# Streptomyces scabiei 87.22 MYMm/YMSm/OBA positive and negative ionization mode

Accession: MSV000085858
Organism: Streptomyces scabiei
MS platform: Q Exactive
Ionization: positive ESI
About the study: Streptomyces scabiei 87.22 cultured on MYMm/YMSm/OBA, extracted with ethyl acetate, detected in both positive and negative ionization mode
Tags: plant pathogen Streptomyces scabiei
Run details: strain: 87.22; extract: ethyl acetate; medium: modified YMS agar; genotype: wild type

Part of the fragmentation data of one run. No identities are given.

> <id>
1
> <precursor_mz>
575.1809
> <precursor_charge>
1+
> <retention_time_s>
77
mass/charge & rel_int \\
366.1088 & 0.526 \\
365.1060 & 0.372 \\
233.0646 & 0.592 \\
232.0851 & 0.032 \\
232.0615 & 1.000 \\
232.0368 & 0.023 \\
210.0801 & 0.028 \\
204.0560 & 0.086 \\
203.0526 & 0.203 \\
186.0454 & 0.033 \\
185.0421 & 0.089 \\
144.9932 & 0.101 \\

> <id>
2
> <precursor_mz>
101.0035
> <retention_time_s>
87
mass/charge & rel_int \\
101.0036 & 1.000 \\
99.0057 & 0.043 \\
98.0076 & 0.061 \\
97.0063 & 0.058 \\
96.0073 & 0.120 \\
95.0093 & 0.066 \\
91.0168 & 0.117 \\
90.0239 & 0.043 \\
89.0026 & 0.227 \\
88.0005 & 0.100 \\
87.0020 & 0.331 \\
86.0041 & 0.146 \\
83.0497 & 0.494 \\
82.0116 & 0.589 \\
79.0215 & 0.050 \\
78.9959 & 0.046 \\
73.0485 & 0.183 \\
73.0404 & 0.060 \\
73.0291 & 0.304 \\
73.0113 & 0.139 \\
72.9377 & 0.043 \\

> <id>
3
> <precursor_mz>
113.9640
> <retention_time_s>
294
mass/charge & rel_int \\
113.9639 & 0.022 \\
108.9586 & 0.036 \\
91.0579 & 0.040 \\
90.9482 & 0.091 \\
72.9378 & 0.131 \\
72.0815 & 1.000 \\

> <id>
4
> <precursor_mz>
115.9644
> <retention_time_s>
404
mass/charge & rel_int \\
115.9642 & 0.130 \\
110.9590 & 0.104 \\
98.0686 & 0.085 \\
93.0371 & 0.908 \\
92.9486 & 0.316 \\
88.0762 & 0.025 \\
75.0267 & 0.210 \\
74.9382 & 0.424 \\
74.0688 & 0.040 \\
74.0607 & 0.047 \\
74.0244 & 0.045 \\
73.0655 & 0.022 \\
72.9378 & 0.029 \\
70.0739 & 0.227 \\
70.0658 & 1.000 \\

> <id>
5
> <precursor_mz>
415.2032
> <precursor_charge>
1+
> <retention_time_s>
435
mass/charge & rel_int \\
415.2047 & 0.060 \\
289.1384 & 0.156 \\
277.1382 & 0.494 \\
187.1081 & 0.053 \\
151.0726 & 0.271 \\
139.0727 & 1.000 \\
127.0729 & 0.336 \\
70.0659 & 0.046 \\

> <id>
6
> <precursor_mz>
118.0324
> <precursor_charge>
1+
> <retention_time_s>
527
mass/charge & rel_int \\
118.0324 & 1.000 \\
95.0497 & 0.026 \\
76.0222 & 0.022 \\
72.0815 & 0.010 \\
72.0451 & 0.113 \\

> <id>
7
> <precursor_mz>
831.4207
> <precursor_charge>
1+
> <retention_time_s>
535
mass/charge & rel_int \\
831.4196 & 1.000 \\
718.3352 & 0.114 \\
646.2850 & 0.013 \\
618.2740 & 0.028 \\
604.2563 & 0.016 \\
550.2111 & 0.014 \\
504.2963 & 0.021 \\
493.1895 & 0.034 \\
479.1715 & 0.024 \\
452.1620 & 0.015 \\
448.2291 & 0.018 \\
375.2378 & 0.021 \\
371.2050 & 0.023 \\
370.1190 & 0.011 \\
361.2219 & 0.056 \\
343.2132 & 0.030 \\
304.2011 & 0.015 \\
297.3058 & 0.010 \\
276.1331 & 0.018 \\
275.1502 & 0.012 \\
262.1546 & 0.045 \\
248.1366 & 0.143 \\
191.1167 & 0.017 \\
150.0524 & 0.014 \\
145.1764 & 0.011 \\

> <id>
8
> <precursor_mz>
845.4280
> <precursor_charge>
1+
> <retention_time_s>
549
mass/charge & rel_int \\
845.4341 & 1.000 \\
785.2349 & 0.056 \\
732.3489 & 0.111 \\
559.4261 & 0.056 \\
557.8401 & 0.054 \\
491.2080 & 0.070 \\
375.2367 & 0.074 \\
300.9357 & 0.062 \\
262.1526 & 0.163 \\
93.9381 & 0.066 \\

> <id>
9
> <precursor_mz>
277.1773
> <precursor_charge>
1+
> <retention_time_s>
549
mass/charge & rel_int \\
261.0755 & 0.094 \\
243.0651 & 0.045 \\
234.1604 & 0.046 \\
221.0443 & 0.039 \\
219.0650 & 1.000 \\
201.0560 & 0.061 \\
193.0494 & 0.055 \\
191.1544 & 0.021 \\
191.0702 & 0.082 \\
177.0182 & 0.033 \\
173.0616 & 0.047 \\
163.0753 & 0.047 \\
160.0790 & 0.229 \\
134.0363 & 0.036 \\
121.0285 & 0.025 \\
118.0324 & 0.082 \\
86.0969 & 0.021 \\

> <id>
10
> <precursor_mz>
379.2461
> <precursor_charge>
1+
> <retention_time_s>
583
mass/charge & rel_int \\
363.1764 & 0.057 \\
345.1675 & 0.108 \\
307.2202 & 0.033 \\
283.1671 & 0.043 \\
275.1255 & 0.125 \\
236.1392 & 0.026 \\
235.0935 & 0.044 \\
227.1404 & 0.026 \\
222.1242 & 0.097 \\
205.1199 & 0.036 \\
200.1068 & 0.028 \\
199.0578 & 1.000 \\
184.0758 & 0.055 \\
156.1752 & 0.031 \\
149.0344 & 0.029 \\
141.0160 & 0.107 \\
137.0346 & 0.047 \\
126.0914 & 0.036 \\
125.0961 & 0.046 \\
123.0809 & 0.028 \\
119.0859 & 0.029 \\
107.0857 & 0.036 \\
105.0704 & 0.031 \\
95.0859 & 0.041 \\
93.0706 & 0.028 \\
86.0969 & 0.045 \\
84.0813 & 0.052 \\
81.0705 & 0.033 \\

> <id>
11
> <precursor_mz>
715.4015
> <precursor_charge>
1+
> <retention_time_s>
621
mass/charge & rel_int \\
715.4033 & 1.000 \\
645.3553 & 0.067 \\
608.0403 & 0.027 \\
533.2734 & 0.745 \\
517.2746 & 0.072 \\
515.2584 & 0.114 \\
417.2289 & 0.023 \\
401.1880 & 0.029 \\
221.1154 & 0.027 \\
191.1066 & 0.028 \\
182.0814 & 0.024 \\
176.1445 & 0.025 \\
140.0688 & 0.039 \\
122.9677 & 0.022 \\
109.1013 & 0.021 \\
109.0656 & 0.027 \\
95.0862 & 0.024 \\
81.0703 & 0.021 \\
70.0658 & 0.025 \\

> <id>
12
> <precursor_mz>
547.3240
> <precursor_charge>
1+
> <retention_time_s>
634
mass/charge & rel_int \\
530.3156 & 0.054 \\
516.3000 & 0.038 \\
486.3277 & 0.046 \\
478.2857 & 0.133 \\
477.2814 & 0.042 \\
460.2738 & 0.028 \\
446.2592 & 0.037 \\
366.1969 & 1.000 \\
365.1935 & 0.598 \\
348.1861 & 0.034 \\
334.1707 & 0.047 \\
333.1668 & 0.034 \\
308.1550 & 0.298 \\
307.1516 & 0.294 \\
304.1964 & 0.137 \\
303.1925 & 0.087 \\
292.1599 & 0.025 \\
291.1573 & 0.023 \\
290.1438 & 0.030 \\
289.1410 & 0.026 \\
276.1299 & 0.023 \\
275.1252 & 0.028 \\
246.1549 & 0.027 \\
245.1507 & 0.027 \\
205.1197 & 0.020 \\
163.0733 & 0.023 \\
86.0970 & 0.024 \\

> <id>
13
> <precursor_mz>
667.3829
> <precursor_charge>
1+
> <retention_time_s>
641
mass/charge & rel_int \\
485.2192 & 0.026 \\
483.2924 & 0.058 \\
467.2719 & 0.021 \\
425.2500 & 0.039 \\
351.2128 & 0.029 \\
346.1906 & 0.786 \\
345.1866 & 1.000 \\
344.1833 & 0.682 \\

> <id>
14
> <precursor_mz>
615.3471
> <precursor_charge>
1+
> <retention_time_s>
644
mass/charge & rel_int \\
615.3496 & 1.000 \\
487.2667 & 0.028 \\
469.2534 & 0.021 \\
433.2662 & 0.024 \\
415.2091 & 0.714 \\
403.2462 & 0.038 \\
375.2186 & 0.018 \\
357.1671 & 0.837 \\
329.1726 & 0.018 \\
327.1564 & 0.019 \\
251.1250 & 0.021 \\
223.1307 & 0.027 \\
204.0756 & 0.147 \\
203.1044 & 0.025 \\
161.0961 & 0.023 \\
151.0730 & 0.033 \\
135.0806 & 0.041 \\
134.0272 & 0.044 \\
119.0862 & 0.018 \\
109.0653 & 0.018 \\
107.0859 & 0.031 \\
105.0703 & 0.018 \\

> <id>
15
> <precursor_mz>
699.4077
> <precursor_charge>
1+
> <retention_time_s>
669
mass/charge & rel_int \\
631.3656 & 0.119 \\
519.2842 & 1.000 \\
518.2806 & 0.598 \\
517.2831 & 0.152 \\
503.2874 & 0.038 \\
501.2482 & 0.080 \\
347.1837 & 0.062 \\
333.9914 & 0.039 \\
325.0692 & 0.047 \\
315.1576 & 0.043 \\
307.0221 & 0.041 \\
289.0102 & 0.118 \\
247.0918 & 0.084 \\
233.1156 & 0.053 \\
195.0635 & 0.061 \\
177.0909 & 0.038 \\
147.0803 & 0.035 \\
146.0280 & 0.066 \\
135.0814 & 0.063 \\
133.1016 & 0.036 \\
123.0812 & 0.038 \\
121.1023 & 0.046 \\
119.0859 & 0.039 \\
109.0650 & 0.053 \\
107.0864 & 0.077 \\
105.0708 & 0.047 \\
95.0863 & 0.041 \\
77.9363 & 0.054 \\

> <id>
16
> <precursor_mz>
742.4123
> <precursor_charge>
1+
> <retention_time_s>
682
mass/charge & rel_int \\
725.3815 & 0.025 \\
699.4328 & 0.106 \\
682.4013 & 0.210 \\
658.4388 & 0.033 \\
617.3694 & 0.025 \\
561.2688 & 0.050 \\
518.3582 & 0.029 \\
518.2803 & 1.000 \\
517.2766 & 0.517 \\
516.2635 & 0.039 \\
515.2620 & 0.027 \\
502.2848 & 0.074 \\
501.2803 & 0.025 \\
473.2902 & 0.024 \\
261.1468 & 0.024 \\
249.1466 & 0.032 \\
247.0929 & 0.024 \\
231.0998 & 0.053 \\
149.0965 & 0.044 \\
125.0962 & 0.034 \\
121.1016 & 0.028 \\
119.0856 & 0.038 \\
109.1020 & 0.025 \\
109.0656 & 0.024 \\
107.0859 & 0.076 \\
105.0702 & 0.026 \\
95.0862 & 0.061 \\
93.0706 & 0.031 \\

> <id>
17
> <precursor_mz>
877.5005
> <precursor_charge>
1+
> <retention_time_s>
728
mass/charge & rel_int \\
877.5013 & 1.000 \\
813.3461 & 0.031 \\
632.2155 & 0.023 \\
504.2912 & 0.157 \\
503.2880 & 0.229 \\
502.2854 & 0.185 \\
501.2812 & 0.097 \\
399.2094 & 0.073 \\
398.2023 & 0.166 \\
397.2024 & 0.178 \\
396.1985 & 0.109 \\
381.2014 & 0.056 \\
380.1963 & 0.084 \\
379.1903 & 0.148 \\
378.1909 & 0.079 \\
224.1337 & 0.044 \\
223.1302 & 0.103 \\
198.0636 & 0.025 \\
197.0624 & 0.051 \\
196.0585 & 0.139 \\
164.1728 & 0.023 \\
157.1227 & 0.021 \\
152.0773 & 0.042 \\
151.0729 & 0.149 \\
91.9213 & 0.055 \\
74.9295 & 0.018 \\

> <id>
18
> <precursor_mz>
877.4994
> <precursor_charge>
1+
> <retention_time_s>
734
mass/charge & rel_int \\
877.5013 & 1.000 \\
704.4337 & 0.012 \\
504.2917 & 0.188 \\
503.2886 & 0.252 \\
502.2857 & 0.210 \\
501.2818 & 0.095 \\
399.2065 & 0.041 \\
398.2047 & 0.147 \\
397.2021 & 0.174 \\
396.1992 & 0.107 \\
381.1984 & 0.036 \\
380.1952 & 0.088 \\
379.1924 & 0.126 \\
378.1892 & 0.083 \\
253.1309 & 0.012 \\
225.1359 & 0.020 \\
224.1342 & 0.058 \\
223.1306 & 0.083 \\
214.0700 & 0.014 \\
206.1234 & 0.012 \\
205.1197 & 0.013 \\
198.0639 & 0.024 \\
197.0618 & 0.047 \\
196.0581 & 0.130 \\
153.0786 & 0.017 \\
152.0766 & 0.048 \\
151.0731 & 0.098 \\
91.0548 & 0.011 \\

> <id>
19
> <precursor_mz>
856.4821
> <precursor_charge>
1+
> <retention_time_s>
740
mass/charge & rel_int \\
687.6146 & 0.045 \\
674.3514 & 0.069 \\
637.7087 & 0.048 \\
503.2882 & 0.241 \\
502.2864 & 0.273 \\
501.2840 & 0.148 \\
485.2893 & 1.000 \\
453.2644 & 0.062 \\
396.1998 & 0.586 \\
379.1945 & 0.094 \\
378.1888 & 0.575 \\
275.1612 & 0.040 \\
223.1302 & 0.218 \\
214.0698 & 0.067 \\
206.9951 & 0.039 \\
205.1202 & 0.083 \\
196.0581 & 0.361 \\
151.0730 & 0.228 \\
135.0812 & 0.051 \\
93.0702 & 0.037 \\
91.9223 & 0.086 \\

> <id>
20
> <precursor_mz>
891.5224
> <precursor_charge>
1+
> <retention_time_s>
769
mass/charge & rel_int \\
891.5155 & 1.000 \\
859.8113 & 0.072 \\
729.3063 & 0.061 \\
518.3095 & 0.222 \\
517.3087 & 0.243 \\
516.3010 & 0.253 \\
515.2952 & 0.086 \\
437.3682 & 0.056 \\
399.2125 & 0.054 \\
398.2064 & 0.100 \\
397.2025 & 0.185 \\
396.2004 & 0.108 \\
380.1969 & 0.104 \\
379.1920 & 0.195 \\
378.1888 & 0.092 \\
223.1304 & 0.094 \\
196.0586 & 0.147 \\
176.9920 & 0.046 \\
152.0765 & 0.062 \\
151.0735 & 0.066 \\
123.0424 & 0.045 \\
99.0586 & 0.051 \\

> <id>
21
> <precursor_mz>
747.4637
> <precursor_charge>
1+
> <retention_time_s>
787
mass/charge & rel_int \\
659.5872 & 0.481 \\
515.7401 & 0.504 \\
184.0737 & 1.000 \\
170.1004 & 0.458 \\
149.0967 & 0.829 \\
125.0965 & 0.745 \\
112.9312 & 0.482 \\
107.0862 & 0.681 \\
107.0040 & 0.400 \\
91.9217 & 0.792 \\

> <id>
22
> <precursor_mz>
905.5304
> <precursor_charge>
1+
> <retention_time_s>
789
mass/charge & rel_int \\
905.5298 & 1.000 \\
873.5142 & 0.024 \\
650.0631 & 0.019 \\
518.2909 & 0.649 \\
517.3020 & 0.759 \\
516.3013 & 0.564 \\
515.2984 & 0.219 \\
474.2929 & 0.042 \\
470.5518 & 0.019 \\
381.1963 & 0.138 \\
380.1942 & 0.306 \\
379.2362 & 0.031 \\
379.1917 & 0.519 \\
378.1888 & 0.443 \\
320.1960 & 0.021 \\
266.1529 & 0.018 \\
257.0319 & 0.019 \\
233.1152 & 0.019 \\
214.0687 & 0.029 \\
206.1246 & 0.023 \\
205.1203 & 0.083 \\
198.0635 & 0.051 \\
197.0620 & 0.107 \\
196.0583 & 0.220 \\
91.9245 & 0.036 \\
91.9192 & 0.036 \\

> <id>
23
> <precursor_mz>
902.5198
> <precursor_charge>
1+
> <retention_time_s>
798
mass/charge & rel_int \\
902.5187 & 0.568 \\
834.5951 & 0.056 \\
720.4525 & 0.051 \\
679.4089 & 0.047 \\
670.6143 & 0.053 \\
529.3125 & 0.104 \\
515.2985 & 1.000 \\
501.2811 & 0.174 \\
437.9310 & 0.051 \\
394.1161 & 0.048 \\
392.2036 & 0.192 \\
378.1895 & 0.626 \\
234.8619 & 0.041 \\
214.0686 & 0.064 \\
205.1198 & 0.058 \\
196.0582 & 0.240 \\
146.9821 & 0.068 \\
127.0954 & 0.048 \\
108.0720 & 0.038 \\
107.0855 & 0.043 \\

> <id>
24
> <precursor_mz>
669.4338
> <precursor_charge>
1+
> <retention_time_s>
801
mass/charge & rel_int \\
652.4315 & 0.033 \\
638.4123 & 0.021 \\
486.2912 & 1.000 \\
485.2881 & 0.404 \\
454.2643 & 0.056 \\
453.2603 & 0.026 \\
244.0803 & 0.040 \\

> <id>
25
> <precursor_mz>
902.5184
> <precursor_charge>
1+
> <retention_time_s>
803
mass/charge & rel_int \\
902.5229 & 0.469 \\
720.4647 & 0.062 \\
669.6428 & 0.038 \\
650.2079 & 0.033 \\
647.3930 & 0.035 \\
515.2984 & 1.000 \\
506.1798 & 0.032 \\
501.2819 & 0.080 \\
471.3073 & 0.045 \\
451.2437 & 0.037 \\
429.9370 & 0.031 \\
422.7407 & 0.032 \\
392.2047 & 0.053 \\
378.1883 & 0.508 \\
329.1452 & 0.031 \\
275.9141 & 0.033 \\
217.1232 & 0.032 \\
196.0581 & 0.142 \\
155.8840 & 0.029 \\
146.9816 & 0.037 \\
133.1018 & 0.035 \\
126.9820 & 0.027 \\
86.0971 & 0.041 \\

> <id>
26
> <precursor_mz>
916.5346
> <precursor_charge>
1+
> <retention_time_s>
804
mass/charge & rel_int \\
916.5396 & 0.583 \\
600.3565 & 0.056 \\
599.3561 & 0.055 \\
559.3569 & 0.062 \\
529.3154 & 1.000 \\
515.2967 & 0.445 \\
501.9184 & 0.055 \\
392.2026 & 0.255 \\
378.1881 & 0.751 \\
377.2299 & 0.056 \\
273.1462 & 0.049 \\
254.8232 & 0.041 \\
205.1195 & 0.080 \\
196.0579 & 0.281 \\

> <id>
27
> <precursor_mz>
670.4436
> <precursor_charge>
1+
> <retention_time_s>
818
mass/charge & rel_int \\
670.4400 & 1.000 \\
504.2695 & 0.041 \\
486.2923 & 0.448 \\
485.2885 & 0.178 \\
472.6934 & 0.024 \\
358.1535 & 0.028 \\
244.0798 & 0.047 \\
180.9089 & 0.022 \\
121.0655 & 0.024 \\
91.9216 & 0.044 \\

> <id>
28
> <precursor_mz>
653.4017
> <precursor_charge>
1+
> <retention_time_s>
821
mass/charge & rel_int \\
637.4006 & 0.048 \\
596.2546 & 0.036 \\
573.3287 & 0.063 \\
572.3185 & 0.029 \\
537.2507 & 0.035 \\
523.2275 & 0.020 \\
489.2730 & 0.702 \\
488.2701 & 0.480 \\
487.2684 & 0.105 \\
471.2718 & 1.000 \\
439.2466 & 0.029 \\
427.2901 & 0.306 \\
413.2749 & 0.942 \\
413.2189 & 0.029 \\
395.2579 & 0.042 \\
287.1945 & 0.020 \\
243.1353 & 0.042 \\
203.0414 & 0.025 \\
201.0611 & 0.036 \\
177.0611 & 0.146 \\
160.0349 & 0.073 \\
121.1010 & 0.020 \\
115.0868 & 0.063 \\
109.1015 & 0.025 \\
107.0861 & 0.035 \\
95.0860 & 0.030 \\
91.9218 & 0.035 \\
70.0658 & 0.049 \\

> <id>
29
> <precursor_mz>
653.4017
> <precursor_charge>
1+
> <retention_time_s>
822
mass/charge & rel_int \\
637.4001 & 0.037 \\
596.2593 & 0.035 \\
573.3339 & 0.030 \\
537.2433 & 0.022 \\
523.2343 & 0.023 \\
489.2724 & 0.361 \\
488.2704 & 0.216 \\
487.2673 & 0.071 \\
471.2716 & 1.000 \\
439.2446 & 0.023 \\
427.2888 & 0.212 \\
413.2751 & 0.778 \\
413.2201 & 0.024 \\
395.2588 & 0.031 \\
201.0615 & 0.024 \\
177.0611 & 0.112 \\
160.0345 & 0.050 \\
157.0977 & 0.026 \\
135.0807 & 0.028 \\
123.0424 & 0.022 \\
115.0869 & 0.057 \\
109.1017 & 0.041 \\
109.0653 & 0.025 \\
107.0859 & 0.036 \\
95.0859 & 0.031 \\
91.9204 & 0.021 \\
70.0657 & 0.049 \\

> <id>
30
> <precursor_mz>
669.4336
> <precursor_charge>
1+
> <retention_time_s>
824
mass/charge & rel_int \\
652.4244 & 0.061 \\
486.2904 & 1.000 \\
485.2871 & 0.380 \\
442.3033 & 0.034 \\
441.2999 & 0.021 \\
428.2853 & 0.033 \\
410.2746 & 0.026 \\
409.2724 & 0.023 \\
244.0796 & 0.050 \\
133.1013 & 0.023 \\
109.1017 & 0.022 \\
107.0861 & 0.026 \\
95.0862 & 0.021 \\
89.0602 & 0.021 \\
81.0704 & 0.021 \\

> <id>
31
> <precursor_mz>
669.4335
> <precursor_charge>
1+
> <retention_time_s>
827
mass/charge & rel_int \\
652.4313 & 0.031 \\
504.2895 & 0.035 \\
486.2910 & 1.000 \\
485.2876 & 0.422 \\
442.2997 & 0.042 \\
441.2977 & 0.021 \\
410.2755 & 0.032 \\
244.0796 & 0.081 \\
226.0682 & 0.027 \\
91.9223 & 0.023 \\

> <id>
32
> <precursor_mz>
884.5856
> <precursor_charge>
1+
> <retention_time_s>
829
mass/charge & rel_int \\
860.3516 & 0.092 \\
840.7839 & 0.111 \\
703.4587 & 0.672 \\
702.4523 & 0.114 \\
655.4937 & 0.129 \\
639.4537 & 0.099 \\
603.2822 & 0.090 \\
413.2725 & 0.092 \\
407.2972 & 0.758 \\
406.2927 & 1.000 \\
215.7482 & 0.089 \\
187.0272 & 0.095 \\

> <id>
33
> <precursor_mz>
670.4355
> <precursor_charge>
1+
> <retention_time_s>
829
mass/charge & rel_int \\
670.4417 & 1.000 \\
652.4218 & 0.026 \\
588.3481 & 0.011 \\
504.2906 & 0.076 \\
503.2881 & 0.075 \\
502.2879 & 0.029 \\
486.2910 & 0.466 \\
485.2874 & 0.178 \\
442.2998 & 0.019 \\
246.0826 & 0.010 \\
245.0842 & 0.024 \\
244.0797 & 0.071 \\
242.0640 & 0.015 \\
226.0695 & 0.023 \\
224.0526 & 0.015 \\
124.0369 & 0.014 \\
95.0861 & 0.012 \\
91.9224 & 0.011 \\
81.0706 & 0.013 \\

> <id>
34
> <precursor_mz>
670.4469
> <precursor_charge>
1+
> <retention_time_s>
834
mass/charge & rel_int \\
670.4523 & 1.000 \\
652.4221 & 0.016 \\
578.7953 & 0.008 \\
504.2692 & 0.030 \\
503.2828 & 0.013 \\
486.3613 & 0.011 \\
486.2904 & 0.271 \\
485.2855 & 0.097 \\
442.3040 & 0.011 \\
246.0839 & 0.045 \\
245.0827 & 0.089 \\
244.1029 & 0.014 \\
244.0797 & 0.206 \\
243.0677 & 0.022 \\
242.0633 & 0.043 \\
228.0744 & 0.014 \\
227.0721 & 0.025 \\
226.0693 & 0.070 \\
225.0575 & 0.021 \\
224.0524 & 0.055 \\
193.9049 & 0.007 \\
143.0322 & 0.011 \\
124.0376 & 0.018 \\
109.1013 & 0.016 \\
107.0858 & 0.010 \\
95.0863 & 0.016 \\
91.9235 & 0.016 \\
81.0707 & 0.011 \\

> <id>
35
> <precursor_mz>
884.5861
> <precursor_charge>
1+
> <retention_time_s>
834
mass/charge & rel_int \\
703.4583 & 1.000 \\
702.4539 & 0.260 \\
659.4658 & 0.148 \\
658.4658 & 0.051 \\
642.2560 & 0.036 \\
641.4609 & 0.057 \\
587.4116 & 0.062 \\
407.2981 & 0.125 \\
406.2941 & 0.100 \\
378.2606 & 0.036 \\
348.2511 & 0.045 \\
335.9543 & 0.033 \\
331.1874 & 0.051 \\
320.2223 & 0.075 \\
314.2473 & 0.032 \\
277.1980 & 0.048 \\
276.1949 & 0.070 \\
273.1476 & 0.049 \\
235.1563 & 0.034 \\
174.0518 & 0.041 \\
120.9642 & 0.030 \\
91.9215 & 0.064 \\
83.0864 & 0.026 \\
81.0706 & 0.035 \\

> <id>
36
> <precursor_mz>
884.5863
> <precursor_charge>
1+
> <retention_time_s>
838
mass/charge & rel_int \\
841.6031 & 0.044 \\
815.5425 & 0.046 \\
703.4585 & 1.000 \\
702.4553 & 0.327 \\
659.4723 & 0.151 \\
658.4667 & 0.070 \\
641.4570 & 0.053 \\
587.4152 & 0.065 \\
575.4150 & 0.038 \\
407.2959 & 0.495 \\
406.3443 & 0.038 \\
406.2929 & 0.582 \\
378.2615 & 0.044 \\
360.2488 & 0.057 \\
348.2524 & 0.095 \\
331.1903 & 0.053 \\
320.2209 & 0.091 \\
277.1973 & 0.069 \\
276.1936 & 0.163 \\
273.1465 & 0.049 \\
196.8996 & 0.034 \\
180.0113 & 0.039 \\
143.9137 & 0.034 \\
109.1018 & 0.035 \\
107.0860 & 0.033 \\
93.9649 & 0.034 \\
90.8970 & 0.033 \\
75.0938 & 0.035 \\

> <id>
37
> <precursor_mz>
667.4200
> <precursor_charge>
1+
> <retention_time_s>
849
mass/charge & rel_int \\
637.3662 & 0.043 \\
619.3556 & 0.026 \\
587.3442 & 0.116 \\
586.3438 & 0.048 \\
503.2894 & 1.000 \\
502.2860 & 0.618 \\
501.2832 & 0.191 \\
485.2857 & 0.049 \\
471.2653 & 0.021 \\
427.3498 & 0.025 \\
427.2906 & 0.849 \\
413.2749 & 0.022 \\
383.3023 & 0.024 \\
313.2109 & 0.031 \\
245.0828 & 0.055 \\
244.0795 & 0.200 \\
242.0638 & 0.054 \\
227.0321 & 0.033 \\
226.0687 & 0.061 \\
224.0533 & 0.039 \\
217.1207 & 0.020 \\
201.0620 & 0.022 \\
177.0614 & 0.103 \\
160.0347 & 0.041 \\
124.0371 & 0.032 \\
123.0419 & 0.033 \\
109.1016 & 0.028 \\
107.0858 & 0.032 \\

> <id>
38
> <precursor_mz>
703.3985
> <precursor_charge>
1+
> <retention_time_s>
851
mass/charge & rel_int \\
685.3920 & 1.000 \\
671.3799 & 0.043 \\
667.3795 & 0.059 \\
653.3689 & 0.073 \\
641.4027 & 0.682 \\
615.3660 & 0.040 \\
599.3932 & 0.874 \\
583.3270 & 0.047 \\
579.3295 & 0.036 \\
571.3628 & 0.069 \\
544.2595 & 0.036 \\
529.3512 & 0.063 \\
517.2769 & 0.548 \\
503.2616 & 0.468 \\
473.2886 & 0.035 \\
471.2349 & 0.123 \\
459.2727 & 0.370 \\
445.2202 & 0.213 \\
417.2622 & 0.685 \\
413.1939 & 0.128 \\
401.2328 & 0.097 \\
375.2162 & 0.035 \\
359.2196 & 0.365 \\
275.1268 & 0.045 \\
205.1206 & 0.042 \\
205.0469 & 0.075 \\
182.0811 & 0.082 \\
123.0423 & 0.034 \\

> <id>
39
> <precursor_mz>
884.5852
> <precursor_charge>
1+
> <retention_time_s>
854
mass/charge & rel_int \\
849.3923 & 0.398 \\
742.5709 & 0.330 \\
703.4579 & 0.612 \\
611.0421 & 0.312 \\
502.2849 & 0.498 \\
501.2821 & 0.546 \\
432.7378 & 0.311 \\
407.2966 & 1.000 \\
406.2924 & 0.493 \\
404.7249 & 0.271 \\
388.2816 & 0.358 \\
342.2074 & 0.285 \\
257.2173 & 0.271 \\
161.0934 & 0.251 \\
109.1020 & 0.330 \\
107.0868 & 0.312 \\
77.9625 & 0.240 \\

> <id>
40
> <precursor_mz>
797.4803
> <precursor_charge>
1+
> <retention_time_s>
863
mass/charge & rel_int \\
645.3955 & 0.200 \\
611.3526 & 0.060 \\
599.3560 & 0.070 \\
530.3230 & 0.072 \\
529.3140 & 0.441 \\
515.2983 & 1.000 \\
501.2822 & 0.268 \\
499.3006 & 0.100 \\
483.2720 & 0.484 \\
471.3136 & 0.077 \\
465.2598 & 0.050 \\
457.2544 & 0.154 \\
425.2299 & 0.062 \\
390.2742 & 0.064 \\
375.2513 & 0.087 \\
361.2345 & 0.106 \\
331.2242 & 0.149 \\
307.1512 & 0.042 \\
303.1931 & 0.284 \\
293.1360 & 0.344 \\
273.1822 & 0.101 \\
259.1668 & 0.057 \\
249.1462 & 0.301 \\
247.1303 & 0.123 \\
245.1517 & 0.059 \\
231.1359 & 0.043 \\
175.0733 & 0.041 \\
163.0367 & 0.060 \\

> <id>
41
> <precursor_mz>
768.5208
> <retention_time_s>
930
mass/charge & rel_int \\
745.8383 & 0.067 \\
469.3712 & 0.075 \\
428.8908 & 0.081 \\
424.8897 & 0.062 \\
322.8587 & 0.053 \\
292.9138 & 0.331 \\
288.9229 & 0.299 \\
259.0919 & 0.136 \\
227.9534 & 0.058 \\
226.9512 & 0.435 \\
224.9274 & 0.126 \\
220.9351 & 0.161 \\
158.9646 & 0.356 \\
102.0919 & 0.063 \\
91.9245 & 0.058 \\
91.9197 & 0.097 \\
90.9772 & 1.000 \\

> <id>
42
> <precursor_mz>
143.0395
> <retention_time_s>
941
mass/charge & rel_int \\
120.0238 & 0.403 \\
118.9676 & 0.021 \\
97.0765 & 0.073 \\
97.0288 & 0.023 \\
97.0081 & 0.146 \\
88.0237 & 0.401 \\
79.0185 & 1.000 \\
78.9978 & 0.021 \\
70.0133 & 0.153 \\

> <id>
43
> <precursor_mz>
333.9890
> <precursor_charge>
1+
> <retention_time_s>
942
mass/charge & rel_int \\
333.9901 & 0.395 \\
330.0349 & 0.074 \\
320.9985 & 0.039 \\
310.9544 & 0.215 \\
307.0193 & 0.232 \\
301.0089 & 0.055 \\
300.0002 & 0.056 \\
294.9413 & 0.044 \\
293.9348 & 0.020 \\
293.0045 & 0.026 \\
292.9429 & 0.020 \\
291.9909 & 0.041 \\
289.0090 & 1.000 \\
286.9943 & 0.034 \\
276.9313 & 0.034 \\
266.9652 & 0.084 \\
249.9612 & 0.028 \\
247.0167 & 0.036 \\
209.9848 & 0.126 \\
208.9780 & 0.027 \\
191.9745 & 0.040 \\
187.9830 & 0.048 \\
169.9729 & 0.038 \\
146.0604 & 0.085 \\
87.9072 & 0.035 \\
82.0658 & 0.067 \\
70.0659 & 0.041 \\

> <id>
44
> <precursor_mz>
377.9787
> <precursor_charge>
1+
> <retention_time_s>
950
mass/charge & rel_int \\
360.1333 & 0.069 \\
333.9887 & 0.213 \\
307.0193 & 0.285 \\
301.0084 & 0.072 \\
300.0009 & 0.066 \\
289.1910 & 0.049 \\
289.0092 & 1.000 \\
187.9830 & 0.083 \\
146.0601 & 0.050 \\
79.8901 & 0.040 \\
70.0659 & 0.053 \\

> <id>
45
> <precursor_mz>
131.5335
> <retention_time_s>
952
mass/charge & rel_int \\
126.9614 & 0.023 \\
125.9612 & 0.264 \\
122.0194 & 0.110 \\
116.9721 & 0.064 \\
115.9643 & 0.267 \\
113.9640 & 0.103 \\
111.0204 & 0.045 \\
108.9584 & 0.056 \\
107.9507 & 0.134 \\
106.0152 & 0.030 \\
100.0123 & 0.027 \\
99.0037 & 0.063 \\
97.0100 & 0.616 \\
90.9482 & 0.137 \\
89.9403 & 0.058 \\
88.0235 & 0.129 \\
88.0048 & 1.000 \\
87.0045 & 0.036 \\
86.0970 & 0.260 \\
79.0185 & 0.029 \\
78.9994 & 0.026 \\
72.9378 & 0.182 \\
71.9299 & 0.163 \\
71.0498 & 0.026 \\

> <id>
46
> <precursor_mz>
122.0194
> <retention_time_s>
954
mass/charge & rel_int \\
122.0194 & 0.085 \\
97.0080 & 0.030 \\
88.0237 & 0.317 \\
79.0185 & 1.000 \\
70.0132 & 0.239 \\

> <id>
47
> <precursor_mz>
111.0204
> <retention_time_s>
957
mass/charge & rel_int \\
106.0151 & 0.027 \\
100.0114 & 0.062 \\
97.0100 & 0.533 \\
88.0048 & 1.000 \\
87.0047 & 0.042 \\
83.0609 & 0.025 \\
83.0498 & 0.052 \\
79.0185 & 0.135 \\
70.0132 & 0.026 \\
